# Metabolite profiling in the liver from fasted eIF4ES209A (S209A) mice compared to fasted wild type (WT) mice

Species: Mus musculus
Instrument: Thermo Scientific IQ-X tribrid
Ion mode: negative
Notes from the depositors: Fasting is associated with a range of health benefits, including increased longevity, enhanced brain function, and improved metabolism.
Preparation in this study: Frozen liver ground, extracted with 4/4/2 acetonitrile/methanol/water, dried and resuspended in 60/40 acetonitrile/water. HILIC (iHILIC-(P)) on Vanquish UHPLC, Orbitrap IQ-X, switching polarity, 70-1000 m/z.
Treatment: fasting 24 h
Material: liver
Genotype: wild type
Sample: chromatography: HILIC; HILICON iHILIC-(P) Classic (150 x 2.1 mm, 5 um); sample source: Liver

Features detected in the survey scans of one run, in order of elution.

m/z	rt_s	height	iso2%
211.001	370	3.5e4	-
294.065	370	1.8e4	-
214.833	370	1.3e4	-
212.835	370	9.4e3	-
87.045	372	8.7e4	-
91.030	372	7.9e4	-
131.035	372	7.2e4	-
303.058	372	5.8e4	-
207.051	372	1.9e4	-
420.145	372	1.3e4	-
493.172	372	1.2e4	-
641.091	372	8.7e3	-
168.078	373	3.2e4	-
149.046	373	3.1e4	-
450.113	373	2.3e4	-
298.024	373	1.3e4	-
376.082	373	1.3e4	-
164.058	373	1.2e4	-
150.042	373	9.4e3	-
93.001	375	1.1e5	-
357.032	375	8.0e4	-
333.069	375	4.3e4	-
144.067	375	3.6e4	-
378.109	375	1.8e4	-
582.191	375	1.8e4	-
345.087	375	1.5e4	-
373.005	375	1.3e4	-
337.108	375	1.3e4	-
286.130	375	1.2e4	-
168.018	377	7.0e4	-
189.003	377	5.8e4	-
165.005	377	4.4e4	-
183.016	377	4.3e4	-
124.015	377	3.8e4	-
182.032	377	2.8e4	-
114.548	377	1.2e4	-
623.126	377	1.0e4	-
166.013	378	1.3e5	-
226.996	378	1.1e5	-
359.048	378	8.5e4	-
455.097	378	6.1e4	-
228.993	378	3.8e4	-
256.059	378	3.7e4	-
154.087	378	1.9e4	-
227.045	378	1.5e4	-
139.026	378	1.2e4	-
258.056	378	1.2e4	-
181.087	378	1.1e4	-
96.020	378	9.3e3	-
96.977	378	8.8e3	-
185.013	380	5.0e4	-
159.066	380	4.0e4	-
327.087	380	3.6e4	-
83.050	380	3.2e4	-
342.119	380	2.8e4	-
266.946	380	2.3e4	-
232.065	380	2.3e4	-
377.059	380	2.3e4	-
99.045	380	2.1e4	-
215.033	380	1.2e4	-
952.178	380	1.1e4	-
101.061	381	3.1e4	-
93.035	381	2.4e4	-
163.040	381	2.0e4	-
391.155	381	1.7e4	-
469.219	381	1.7e4	-
213.077	381	1.3e4	-
202.049	381	1.1e4	-
272.114	381	1.1e4	-
203.056	381	1.0e4	-
359.098	381	1.0e4	-
784.215	381	8.7e3	-
228.088	383	1.1e5	-
164.562	383	7.7e4	-
209.030	383	5.9e4	-
143.556	383	4.5e4	-
170.997	383	3.8e4	-
112.988	383	3.8e4	-
87.128	383	3.5e4	-
87.130	383	2.3e4	-
148.033	383	2.0e4	-
116.983	383	1.9e4	-
276.055	383	1.8e4	-
194.906	383	1.6e4	-
271.057	383	1.4e4	-
255.089	383	1.1e4	-
87.239	383	1.0e4	-
180.059	383	1.0e4	-
169.087	383	9.7e3	-
96.960	383	9.6e3	-
112.999	383	8.8e3	-
307.067	383	8.8e3	-
120.067	384	1.5e5	-
298.060	384	5.7e4	-
196.040	384	5.3e4	-
196.074	384	4.8e4	-
413.072	384	4.6e4	-
187.109	384	4.3e4	-
806.132	384	4.3e4	-
369.104	384	3.7e4	-
